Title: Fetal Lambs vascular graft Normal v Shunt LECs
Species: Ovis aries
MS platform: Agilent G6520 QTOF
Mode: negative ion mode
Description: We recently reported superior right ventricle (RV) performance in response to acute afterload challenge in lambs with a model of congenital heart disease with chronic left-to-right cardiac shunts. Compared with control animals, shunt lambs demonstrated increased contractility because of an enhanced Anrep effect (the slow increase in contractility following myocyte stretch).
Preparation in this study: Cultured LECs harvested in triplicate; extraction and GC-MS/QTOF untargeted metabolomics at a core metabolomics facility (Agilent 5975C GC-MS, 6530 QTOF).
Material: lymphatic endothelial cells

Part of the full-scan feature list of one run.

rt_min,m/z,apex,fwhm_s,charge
6.22,980.018,3.0e5,16,1
6.22,146.983,9.4e3,16,-
6.24,1026.258,6.3e3,16,-
6.25,1028.254,8.3e3,16,1
6.25,738.461,8.2e3,16,-
6.25,448.666,6.2e3,16,-
6.27,446.670,1.5e4,16,-
6.27,208.844,1.0e4,16,-
6.27,970.296,8.7e3,16,-
6.27,852.381,8.4e3,16,1
6.27,330.753,7.2e3,16,-
6.27,556.596,6.3e3,16,-
6.29,560.589,2.9e4,16,-
6.29,442.675,2.0e4,16,-
6.29,676.508,1.1e4,16,-
6.29,680.501,8.8e3,16,-
6.29,910.341,6.6e3,16,1
6.30,558.593,2.0e4,16,-
6.30,618.548,1.5e4,16,-
6.30,616.552,8.5e3,16,-
6.30,790.429,7.1e3,16,-
6.35,796.418,2.0e4,16,-
6.35,792.424,1.7e4,16,-
6.35,272.794,1.7e4,16,-
6.35,384.717,9.9e3,16,-
6.35,498.637,7.5e3,16,-
6.35,972.292,7.0e3,16,-
6.37,270.797,5.0e4,16,-
6.37,500.634,2.1e4,16,-
6.37,736.464,1.0e4,16,1
6.39,562.587,2.5e4,16,-
6.39,506.625,1.0e4,16,-
6.40,145.061,3.8e4,16,1
6.40,502.631,2.7e4,16,-
6.40,504.628,2.1e4,16,-
6.40,324.762,1.1e4,16,-
6.40,386.714,8.7e3,16,-
6.40,912.337,7.5e3,16,1
6.40,1088.209,5.8e3,16,1
6.42,620.546,1.5e4,16,-
